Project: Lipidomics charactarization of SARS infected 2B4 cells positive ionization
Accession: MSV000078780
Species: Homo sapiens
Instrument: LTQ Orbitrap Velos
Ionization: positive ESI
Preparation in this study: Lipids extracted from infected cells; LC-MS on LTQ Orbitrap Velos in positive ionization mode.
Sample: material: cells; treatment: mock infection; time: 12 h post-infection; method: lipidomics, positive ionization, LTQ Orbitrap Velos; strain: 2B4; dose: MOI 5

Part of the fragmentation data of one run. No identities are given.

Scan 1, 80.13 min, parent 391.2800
- (133.088 124)
- (148.966 778)
- (167.107 205)
- (168.075 45)
- (175.109 48)
- (177.142 138)
- (195.209 555)
- (251.098 35)
- (261.117 912)
- (265.251 48)
- (275.265 48)
- (279.187 999)
- (285.294 276)
- (294.325 97)
- (303.343 78)
- (305.361 43)
- (309.196 72)
- (331.277 61)
- (335.263 61)
- (363.202 54)
- (373.386 328)
- (374.154 52)

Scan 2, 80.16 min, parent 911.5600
- (282.978 342)
- (284.070 22)
- (627.580 54)
- (628.812 34)
- (629.679 197)
- (649.639 73)
- (650.603 72)
- (651.591 999)
- (669.655 42)
- (866.243 21)

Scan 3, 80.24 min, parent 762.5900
- (184.078 999)
- (185.149 170)
- (186.119 90)
- (378.387 43)
- (491.533 72)
- (500.030 32)
- (505.408 34)
- (506.411 54)
- (519.799 32)
- (577.722 251)
- (603.633 37)
- (606.131 37)
- (615.591 40)
- (621.427 111)
- (626.684 29)
- (650.744 37)
- (702.445 36)
- (719.634 39)
- (727.810 32)
- (744.659 109)
- (745.542 67)
- (753.562 32)

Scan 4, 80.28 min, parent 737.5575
- (263.234 999)
- (301.311 111)
- (345.246 75)
- (360.417 76)
- (438.428 80)
- (475.248 238)
- (519.405 112)
- (559.594 86)
- (583.509 74)
- (591.694 292)
- (601.437 146)
- (611.517 122)
- (613.571 242)
- (677.409 129)
- (678.635 74)
- (681.510 85)
- (701.488 76)
- (702.571 106)
- (718.799 175)
- (719.839 547)
- (720.781 273)
- (725.791 79)

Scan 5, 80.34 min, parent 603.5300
- (135.092 59)
- (213.206 49)
- (245.253 106)
- (247.113 140)
- (251.281 53)
- (263.316 132)
- (265.229 999)
- (267.293 58)
- (269.234 51)
- (305.146 100)
- (319.310 225)
- (321.270 183)
- (333.256 185)
- (339.354 145)
- (341.314 799)
- (519.399 70)
- (529.569 126)
- (543.429 54)
- (547.559 111)
- (585.596 316)
- (586.750 64)
- (594.688 59)

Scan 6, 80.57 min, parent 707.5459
- (184.018 999)
- (185.031 178)
- (185.921 71)
- (291.355 63)
- (341.260 72)
- (365.423 72)
- (402.232 75)
- (425.667 84)
- (434.293 65)
- (451.499 312)
- (465.418 87)
- (519.441 92)
- (544.046 69)
- (562.915 66)
- (566.667 150)
- (581.465 556)
- (583.691 189)
- (606.557 184)
- (609.682 104)
- (626.192 177)
- (664.993 185)
- (689.874 419)

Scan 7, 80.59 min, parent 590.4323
- (219.074 31)
- (251.262 46)
- (255.282 69)
- (283.234 35)
- (327.259 39)
- (334.263 31)
- (371.083 30)
- (427.339 42)
- (454.251 47)
- (489.270 33)
- (505.317 36)
- (516.958 29)
- (518.567 41)
- (528.550 33)
- (530.224 89)
- (533.455 35)
- (549.266 49)
- (555.240 86)
- (570.078 48)
- (572.536 433)
- (573.461 999)
- (581.787 31)

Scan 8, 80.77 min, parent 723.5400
- (231.220 35)
- (249.230 28)
- (299.110 37)
- (359.147 51)
- (364.327 41)
- (365.311 47)
- (545.590 29)
- (562.415 61)
- (565.866 27)
- (577.623 86)
- (596.448 40)
- (597.662 50)
- (599.632 999)
- (600.269 27)
- (608.553 34)
- (625.748 68)
- (663.398 30)
- (664.669 139)
- (680.630 90)
- (705.614 238)
- (706.650 62)
- (715.112 64)

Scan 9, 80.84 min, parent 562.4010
- (190.128 86)
- (197.205 87)
- (218.178 95)
- (220.212 127)
- (227.196 210)
- (238.217 121)
- (249.306 134)
- (255.164 210)
- (283.262 84)
- (307.280 86)
- (378.081 245)
- (395.451 94)
- (410.464 200)
- (424.368 82)
- (454.819 97)
- (475.413 217)
- (477.373 133)
- (492.788 89)
- (499.186 171)
- (526.571 292)
- (544.607 999)
- (545.469 179)

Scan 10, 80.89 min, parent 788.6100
- (184.012 999)
- (211.041 36)
- (491.144 39)
- (524.431 36)
- (531.529 42)
- (532.510 48)
- (545.461 81)
- (546.543 56)
- (559.539 37)
- (560.561 70)
- (603.667 218)
- (606.403 51)
- (607.492 97)
- (647.609 92)
- (703.773 75)
- (728.557 49)
- (729.588 183)
- (730.696 42)
- (745.629 145)
- (746.638 38)
- (770.814 124)
- (771.624 76)

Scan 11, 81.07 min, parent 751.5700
- (284.328 181)
- (361.386 157)
- (362.348 389)
- (364.306 999)
- (365.276 519)
- (388.359 261)
- (390.366 457)
- (391.406 396)
- (392.474 239)
- (393.336 251)
- (441.370 147)
- (480.476 130)
- (485.438 163)
- (592.644 182)
- (610.722 157)
- (611.376 139)
- (621.792 137)
- (627.687 751)
- (691.667 407)
- (692.698 141)
- (708.739 159)
- (733.588 820)

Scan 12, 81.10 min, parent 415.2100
- (91.123 51)
- (119.107 999)
- (127.106 76)
- (133.158 48)
- (247.135 33)
- (277.222 74)
- (279.158 40)
- (295.109 272)
- (302.205 26)
- (309.292 20)
- (327.250 26)
- (369.281 21)
- (397.193 180)
- (398.229 36)

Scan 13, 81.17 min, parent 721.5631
- (184.131 287)
- (185.197 234)
- (469.385 267)
- (517.250 78)
- (533.542 119)
- (547.608 112)
- (578.585 100)
- (580.835 81)
- (591.247 93)
- (595.513 999)
- (596.608 76)
- (597.606 400)
- (605.740 117)
- (606.516 523)
- (623.638 189)
- (625.448 79)
- (661.587 254)
- (675.628 97)
- (679.083 76)
- (703.864 405)
- (704.739 201)
- (713.477 91)

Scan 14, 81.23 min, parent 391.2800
- (133.085 88)
- (148.966 62)
- (148.973 54)
- (149.023 999)
- (164.855 65)
- (238.291 75)
- (294.315 266)
- (296.067 74)
- (299.249 61)

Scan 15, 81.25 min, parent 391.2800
- (71.096 195)
- (113.113 486)
- (133.033 100)
- (148.959 865)
- (167.045 172)
- (177.128 48)
- (195.126 425)
- (229.221 28)
- (261.123 821)
- (279.119 999)
- (280.095 28)
- (285.192 182)
- (303.353 38)
- (309.194 97)
- (329.372 57)
- (331.120 64)
- (335.295 28)
- (345.376 37)
- (347.401 79)
- (372.312 30)
- (373.194 212)
- (374.097 30)

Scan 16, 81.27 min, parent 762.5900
- (184.014 999)
- (185.004 280)
- (185.983 113)
- (325.377 21)
- (378.398 80)
- (402.353 20)
- (422.348 23)
- (465.364 20)
- (491.904 51)
- (507.765 30)
- (519.556 48)
- (562.455 26)
- (577.602 299)
- (626.876 23)
- (681.446 27)
- (693.871 21)
- (718.807 21)
- (719.684 57)
- (741.004 36)
- (744.580 86)
- (745.625 76)
- (753.273 25)

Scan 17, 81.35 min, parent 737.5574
- (238.147 150)
- (263.290 999)
- (265.264 193)
- (302.312 171)
- (334.042 144)
- (337.183 133)
- (350.186 136)
- (455.179 168)
- (465.392 256)
- (466.485 127)
- (475.253 245)
- (579.909 257)
- (591.610 145)
- (597.734 126)
- (603.495 264)
- (604.620 141)
- (611.444 165)
- (613.699 264)
- (625.641 186)
- (663.458 261)
- (718.860 133)
- (719.745 764)

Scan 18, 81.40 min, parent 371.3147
- (111.076 28)
- (129.036 253)
- (147.021 224)
- (241.259 282)
- (259.175 999)
- (268.292 26)
- (353.315 47)
- (355.158 103)

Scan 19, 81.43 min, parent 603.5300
- (135.038 130)
- (136.999 57)
- (163.173 73)
- (219.197 57)
- (245.173 71)
- (247.268 228)
- (263.201 150)
- (265.234 999)
- (267.242 51)
- (305.156 55)
- (319.258 52)
- (321.361 261)
- (333.110 115)
- (339.302 229)
- (341.281 985)
- (511.572 92)
- (529.588 150)
- (543.435 58)
- (547.685 84)
- (568.597 60)
- (585.651 388)
- (586.448 193)

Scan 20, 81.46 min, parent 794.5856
- (97.101 65)
- (110.842 34)
- (152.175 32)
- (184.073 999)
- (198.973 152)
- (227.124 44)
- (236.025 41)
- (281.086 38)
- (287.854 31)
- (321.857 33)
- (327.856 36)
- (521.456 73)
- (523.468 90)
- (535.467 58)
- (549.485 59)
- (551.489 34)
- (680.142 36)
- (683.964 38)
- (750.184 36)
- (786.207 36)

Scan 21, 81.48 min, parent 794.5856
- (184.032 172)
- (437.432 38)
- (457.307 39)
- (459.407 43)
- (493.543 42)
- (495.557 149)
- (507.651 39)
- (509.550 120)
- (521.516 432)
- (522.696 75)
- (523.532 999)
- (535.552 186)
- (537.543 152)
- (549.576 300)
- (551.642 234)
- (563.832 61)
- (577.673 41)
- (653.688 240)
- (734.895 67)
- (735.617 117)
- (776.623 98)
- (777.787 102)

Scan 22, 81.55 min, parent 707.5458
- (184.059 999)
- (185.078 568)
- (266.259 41)
- (267.219 69)
- (310.377 59)
- (325.185 51)
- (410.317 146)
- (433.507 51)
- (469.476 135)
- (545.628 69)
- (562.262 44)
- (565.604 63)
- (580.459 152)
- (581.429 410)
- (583.525 74)
- (601.863 67)
- (647.677 93)
- (672.286 64)
- (678.972 52)
- (686.815 49)
- (689.359 292)
- (690.043 379)

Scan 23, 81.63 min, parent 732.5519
- (184.018 999)
- (184.993 23)
- (392.407 21)
- (407.433 28)
- (459.378 22)
- (476.372 21)
- (591.607 42)
- (592.227 23)
- (608.638 35)
- (645.570 20)
- (692.851 25)
- (697.675 20)
- (714.685 75)
- (715.678 85)

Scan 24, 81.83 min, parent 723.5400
- (231.239 37)
- (249.294 70)
- (360.368 34)
- (364.252 27)
- (365.270 113)
- (397.357 26)
- (444.409 30)
- (572.676 30)
- (577.431 92)
- (597.339 81)
- (598.363 70)
- (599.529 999)
- (614.687 30)
- (618.967 25)
- (625.681 64)
- (638.608 26)
- (641.550 25)
- (664.491 80)
- (688.348 36)
- (697.050 39)
- (705.773 109)
- (706.678 166)

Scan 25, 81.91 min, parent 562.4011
- (219.225 62)
- (227.227 65)
- (264.298 161)
- (279.313 138)
- (280.352 108)
- (291.288 93)
- (355.264 98)
- (369.424 92)
- (450.407 82)
- (462.354 93)
- (475.549 61)
- (500.531 59)
- (502.424 102)
- (508.300 112)
- (516.375 85)
- (518.395 92)
- (527.444 66)
- (535.046 102)
- (540.420 77)
- (544.513 999)
- (545.475 583)
- (546.137 101)

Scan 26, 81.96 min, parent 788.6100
- (184.046 999)
- (184.890 53)
- (405.366 36)
- (461.047 27)
- (478.340 32)
- (531.385 42)
- (532.635 75)
- (533.341 29)
- (545.643 41)
- (559.568 48)
- (603.648 304)
- (607.436 73)
- (647.511 143)
- (657.329 36)
- (683.602 37)
- (703.488 67)
- (729.517 143)
- (730.531 84)
- (745.629 137)
- (752.886 37)
- (770.665 113)
- (771.716 114)

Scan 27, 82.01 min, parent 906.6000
- (255.104 109)
- (283.332 180)
- (287.067 89)
- (538.319 93)
- (551.652 159)
- (579.764 127)
- (605.714 442)
- (606.478 127)
- (607.798 388)
- (624.628 160)
- (626.727 221)
- (632.683 147)
- (633.785 405)
- (635.472 312)
- (646.672 327)
- (650.605 94)
- (770.606 280)
- (821.725 999)
- (846.850 184)
- (888.489 266)
- (889.372 331)
- (890.278 90)

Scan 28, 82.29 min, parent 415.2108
- (119.066 999)
- (127.028 55)
- (133.113 46)
- (247.169 21)
- (277.142 62)
- (279.080 20)
- (295.107 320)
- (301.090 29)
- (396.453 25)
- (397.369 177)

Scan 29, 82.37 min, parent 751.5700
- (225.174 129)
- (277.214 325)
- (310.188 132)
- (364.323 913)
- (365.269 999)
- (387.378 348)
- (388.297 305)
- (390.318 609)
- (391.369 677)
- (392.383 326)
- (414.906 251)
- (441.297 141)
- (523.605 123)
- (610.579 152)
- (615.272 176)
- (627.655 674)
- (653.580 304)
- (688.587 134)
- (708.522 161)
- (709.622 192)
- (733.649 882)
- (743.977 169)

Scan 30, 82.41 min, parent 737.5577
- (203.240 111)
- (249.280 95)
- (256.265 165)
- (263.297 999)
- (285.282 104)
- (305.168 91)
- (340.350 121)
- (449.431 104)
- (469.180 138)
- (470.314 90)
- (519.248 188)
- (529.467 91)
- (597.526 143)
- (601.568 380)
- (625.677 111)
- (650.508 94)
- (663.557 125)
- (675.547 95)
- (701.695 205)
- (718.799 148)
- (719.828 845)
- (720.528 151)

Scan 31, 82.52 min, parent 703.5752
- (184.012 999)
- (184.903 38)
- (311.379 24)
- (340.315 37)
- (364.328 122)
- (365.293 116)
- (366.249 24)
- (377.871 24)
- (392.355 32)
- (421.832 43)
- (463.467 48)
- (464.424 25)
- (475.423 29)
- (489.443 29)
- (605.615 88)
- (673.044 48)
- (685.676 231)
- (686.519 57)
- (695.124 22)

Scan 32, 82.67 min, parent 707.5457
- (184.015 999)
- (185.078 208)
- (186.078 48)
- (266.319 44)
- (301.158 31)
- (409.234 35)
- (480.483 39)
- (504.438 42)
- (574.636 40)
- (577.838 36)
- (580.482 37)
- (581.532 158)
- (583.577 168)
- (592.533 41)
- (603.400 36)
- (606.423 35)
- (609.559 46)
- (647.415 105)
- (648.289 43)
- (651.613 48)
- (681.002 92)
- (689.669 283)

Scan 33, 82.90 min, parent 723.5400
- (309.331 56)
- (364.337 128)
- (365.318 93)
- (377.268 33)
- (467.199 39)
- (548.078 37)
- (577.774 61)
- (587.392 53)
- (596.440 60)
- (597.472 78)
- (599.644 999)
- (601.076 75)
- (608.403 35)
- (621.412 48)
- (625.681 69)
- (636.763 69)
- (664.552 213)
- (667.769 37)
- (680.457 34)
- (705.727 46)
- (706.552 70)
- (715.178 37)

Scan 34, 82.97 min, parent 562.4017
- (217.205 80)
- (255.259 183)
- (279.223 74)
- (314.231 83)
- (320.347 130)
- (325.391 80)
- (326.309 76)
- (340.350 92)
- (405.479 76)
- (417.390 150)
- (427.125 73)
- (433.500 82)
- (484.352 124)
- (489.542 116)
- (499.290 93)
- (502.380 122)
- (510.686 80)
- (515.509 94)
- (532.658 123)
- (544.581 999)
- (545.531 368)
- (553.671 138)

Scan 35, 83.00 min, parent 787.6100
- (183.981 999)
- (184.980 103)
- (211.196 54)
- (475.343 53)
- (477.391 36)
- (531.419 145)
- (543.511 40)
- (544.459 38)
- (545.626 40)
- (557.695 56)
- (559.535 92)
- (573.609 45)
- (605.813 60)
- (606.501 228)
- (647.633 110)
- (694.880 42)
- (727.199 44)
- (728.882 56)
- (745.714 36)
- (765.639 52)
- (769.660 134)
- (770.515 62)

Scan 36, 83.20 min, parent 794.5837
- (184.010 180)
- (198.901 70)
- (439.281 39)
- (457.255 50)
- (459.343 51)
- (463.155 47)
- (464.202 33)
- (495.411 132)
- (507.505 48)
- (509.548 95)
- (521.439 394)
- (523.476 999)
- (535.548 160)
- (537.566 237)
- (549.503 356)
- (551.583 200)
- (563.500 36)
- (577.702 59)
- (653.654 209)
- (735.617 148)
- (776.637 82)
- (777.740 122)

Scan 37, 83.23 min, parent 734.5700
- (184.015 999)
- (185.000 54)
- (283.263 34)
- (588.604 22)
- (594.618 29)
- (601.731 26)
- (635.669 45)
- (674.478 25)
- (716.630 75)
- (717.646 54)

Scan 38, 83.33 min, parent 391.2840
- (113.080 505)
- (133.143 52)
- (149.004 796)
- (151.196 36)
- (157.182 32)
- (166.984 248)
- (177.150 44)
- (195.126 411)
- (259.189 46)
- (260.325 67)
- (261.116 696)
- (263.325 40)
- (275.146 49)
- (279.085 999)
- (285.284 125)
- (303.222 60)
- (307.271 31)
- (309.231 107)
- (331.271 103)
- (347.238 46)
- (355.284 39)
- (373.351 248)

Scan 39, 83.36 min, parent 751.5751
- (233.092 118)
- (240.731 125)
- (277.167 201)
- (362.343 184)
- (364.375 819)
- (365.275 421)
- (387.325 664)
- (388.415 290)
- (390.385 316)
- (391.316 309)
- (392.378 177)
- (393.203 148)
- (480.510 104)
- (610.716 112)
- (639.437 128)
- (663.521 140)
- (677.583 146)
- (708.670 132)
- (715.643 155)
- (720.194 116)
- (733.516 999)
- (734.438 132)

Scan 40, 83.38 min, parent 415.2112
- (119.066 999)
- (127.053 66)
- (133.135 40)
- (151.067 28)
- (247.041 21)
- (259.148 33)
- (277.161 63)
- (279.163 47)
- (295.130 245)
- (296.323 21)
- (302.080 23)
- (355.171 22)
- (397.102 137)
- (398.301 27)

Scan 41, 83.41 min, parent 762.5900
- (184.001 999)
- (185.009 399)
- (186.070 106)
- (378.278 43)
- (415.420 37)
- (439.493 26)
- (476.533 29)
- (491.358 47)
- (505.488 57)
- (507.519 62)
- (524.395 33)
- (531.560 28)
- (575.753 28)
- (577.635 362)
- (587.499 29)
- (611.441 24)
- (621.553 55)
- (627.473 40)
- (717.770 25)
- (719.595 83)
- (744.291 56)
- (745.418 102)

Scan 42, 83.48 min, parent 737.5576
- (263.330 999)
- (319.227 116)
- (340.276 97)
- (387.182 79)
- (438.278 160)
- (452.484 91)
- (466.412 89)
- (467.526 116)
- (513.393 136)
- (517.758 101)
- (583.463 192)
- (597.413 85)
- (601.645 85)
- (613.671 481)
- (621.028 70)
- (625.736 108)
- (636.556 74)
- (638.550 70)
- (663.555 74)
- (677.643 226)
- (707.166 81)
- (719.793 579)

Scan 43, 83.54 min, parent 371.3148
- (111.111 28)
- (129.002 240)
- (147.026 251)
- (177.192 43)
- (241.114 327)
- (259.142 999)
- (268.304 34)
- (353.306 50)
- (354.325 29)
- (355.142 125)

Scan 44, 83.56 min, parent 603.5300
- (149.113 54)
- (161.155 74)
- (163.106 70)
- (177.145 89)
- (247.257 165)
- (249.256 82)
- (265.235 910)
- (285.164 48)
- (305.233 134)
- (319.282 188)
- (321.341 147)
- (333.191 155)
- (339.328 209)
- (341.264 999)
- (347.330 53)
- (361.332 56)
- (445.464 108)
- (529.634 214)
- (547.523 144)
- (548.437 64)
- (585.567 250)
- (586.543 160)

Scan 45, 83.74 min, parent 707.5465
- (184.034 999)
- (185.061 151)
- (337.397 95)
- (398.688 43)
- (453.358 77)
- (455.370 95)
- (457.352 88)
- (467.450 54)
- (496.809 54)
- (551.543 102)
- (571.182 57)
- (574.923 115)
- (581.650 120)
- (583.626 321)
- (587.566 132)
- (591.796 84)
- (647.346 93)
- (651.360 53)
- (661.780 51)
- (675.552 43)
- (689.748 326)
- (690.645 66)

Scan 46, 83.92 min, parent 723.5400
- (173.089 30)
- (245.103 36)
- (249.282 37)
- (357.864 47)
- (359.367 54)
- (360.263 43)
- (364.307 54)
- (365.283 70)
- (471.221 42)
- (577.659 127)
- (578.431 31)
- (597.384 103)
- (599.633 999)
- (607.465 48)
- (608.592 40)
- (625.641 103)
- (663.602 44)
- (664.498 48)
- (680.729 41)
- (705.660 135)
- (706.592 94)
- (714.457 40)

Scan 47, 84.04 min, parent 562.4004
- (132.129 90)
- (153.002 75)
- (186.070 88)
- (219.130 73)
- (237.190 95)
- (238.191 85)
- (242.128 87)
- (257.289 79)
- (299.309 93)
- (310.184 90)
- (324.399 120)
- (339.237 69)
- (340.413 120)
- (431.021 90)
- (477.230 74)
- (502.677 96)
- (504.528 70)
- (526.547 132)
- (544.484 999)
- (545.453 805)
- (546.427 105)
- (554.096 105)

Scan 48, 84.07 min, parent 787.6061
- (184.030 999)
- (185.114 90)
- (333.250 56)
- (431.286 64)
- (449.450 61)
- (504.505 80)
- (531.606 192)
- (532.674 93)
- (533.661 89)
- (545.501 91)
- (559.646 68)
- (560.507 54)
- (606.532 413)
- (615.603 81)
- (651.628 72)
- (663.719 73)
- (713.827 52)
- (728.023 75)
- (729.638 83)
- (745.646 72)
- (769.875 76)
- (770.551 110)

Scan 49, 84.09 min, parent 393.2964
- (116.158 97)
- (133.112 100)
- (135.079 85)
- (169.112 46)
- (175.019 146)
- (177.139 58)
- (221.248 79)
- (233.203 56)
- (239.168 94)
- (243.237 97)
- (249.289 104)
- (281.247 999)
- (301.306 77)
- (309.298 56)
- (319.314 194)
- (320.273 91)
- (321.129 98)
- (324.985 101)
- (334.663 105)
- (347.369 65)
- (366.212 60)
- (375.334 673)

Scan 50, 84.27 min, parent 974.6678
- (603.672 678)
- (627.713 440)
- (633.048 446)
- (655.683 999)
- (675.824 650)
- (677.935 816)
- (701.586 294)
- (717.850 838)
- (747.748 299)
- (798.813 305)
- (799.894 602)
- (820.713 503)
- (827.490 272)
- (838.531 547)
- (843.640 259)
- (844.752 312)
- (884.686 687)
- (885.943 267)
- (889.745 543)
- (923.551 608)
- (932.390 456)
- (956.908 519)

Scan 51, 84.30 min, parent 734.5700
- (184.006 999)
- (185.044 62)
- (437.430 23)
- (478.479 55)
- (560.677 27)
- (594.833 26)
- (601.508 29)
- (660.629 32)
- (674.681 27)
- (716.546 97)

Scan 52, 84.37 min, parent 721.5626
- (184.145 197)
- (303.349 27)
- (336.342 31)
- (442.475 33)
- (469.399 80)
- (485.587 27)
- (561.503 45)
- (580.644 67)
- (595.369 999)
- (596.487 72)
- (597.658 254)
- (606.442 275)
- (609.440 28)
- (616.742 35)
- (623.721 52)
- (640.206 28)
- (661.591 75)
- (697.132 34)
- (698.573 59)
- (703.825 235)
- (704.560 209)
- (712.274 33)

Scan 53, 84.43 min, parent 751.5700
- (184.093 117)
- (361.406 199)
- (362.322 208)
- (364.354 859)
- (365.278 509)
- (387.314 358)
- (388.364 478)
- (390.270 776)
- (391.422 539)
- (393.359 217)
- (463.417 127)
- (479.778 297)
- (494.483 113)
- (511.480 145)
- (610.674 267)
- (627.541 449)
- (628.646 120)
- (653.687 100)
- (691.538 197)
- (704.191 163)
- (733.636 999)
- (734.457 143)

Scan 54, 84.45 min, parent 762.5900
- (184.016 999)
- (185.086 160)
- (186.141 44)
- (269.203 22)
- (435.346 26)
- (476.110 28)
- (505.598 50)
- (556.360 33)
- (577.632 215)
- (608.702 22)
- (618.914 21)
- (621.629 33)
- (647.696 37)
- (682.874 22)
- (699.604 21)
- (701.758 27)
- (719.660 42)
- (727.841 20)
- (744.688 101)
- (745.700 53)

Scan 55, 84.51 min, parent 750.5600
- (266.325 52)
- (309.316 88)
- (336.240 44)
- (359.384 75)
- (361.340 157)
- (364.268 999)
- (365.292 64)
- (387.267 307)
- (390.344 763)
- (392.351 117)
- (479.475 59)
- (493.564 79)
- (507.532 101)
- (587.684 60)
- (609.547 136)
- (626.634 149)
- (652.770 51)
- (689.632 78)
- (707.569 143)
- (722.832 46)
- (732.627 463)
- (741.380 89)

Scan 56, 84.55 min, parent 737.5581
- (184.152 165)
- (271.247 138)
- (303.364 296)
- (327.317 216)
- (367.403 212)
- (373.143 147)
- (379.212 194)
- (435.373 161)
- (475.304 713)
- (517.632 139)
- (555.430 197)
- (573.376 189)
- (583.643 234)
- (591.589 257)
- (601.824 361)
- (610.521 215)
- (611.580 275)
- (613.673 390)
- (650.760 223)
- (714.342 227)
- (718.969 262)
- (719.850 999)

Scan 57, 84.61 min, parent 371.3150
- (111.055 40)
- (129.022 355)
- (133.166 44)
- (147.026 279)
- (241.215 331)
- (259.173 999)
- (260.108 23)
- (283.186 27)
- (353.332 70)
- (355.083 147)

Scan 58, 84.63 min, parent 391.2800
- (113.081 564)
- (113.897 40)
- (133.144 156)
- (148.987 999)
- (167.088 215)
- (177.189 88)
- (195.152 505)
- (247.123 126)
- (261.179 787)
- (262.247 31)
- (279.235 770)
- (309.134 65)
- (333.181 30)
- (335.249 51)
- (346.334 55)
- (349.305 46)
- (350.099 47)
- (355.373 56)
- (359.288 24)
- (373.345 240)
- (374.181 61)
- (386.187 31)

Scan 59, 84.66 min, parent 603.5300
- (133.088 59)
- (137.164 59)
- (163.155 84)
- (165.129 75)
- (245.311 72)
- (263.273 191)
- (265.247 743)
- (267.270 76)
- (269.256 56)
- (305.194 116)
- (313.198 94)
- (319.303 191)
- (321.280 153)
- (333.269 271)
- (339.321 198)
- (341.389 999)
- (445.316 82)
- (519.299 59)
- (529.497 213)
- (547.566 111)
- (585.582 211)
- (586.527 85)

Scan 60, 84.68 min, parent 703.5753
- (184.027 999)
- (339.287 46)
- (340.419 25)
- (364.296 114)
- (365.285 35)
- (605.597 37)
- (685.606 219)
- (686.715 38)
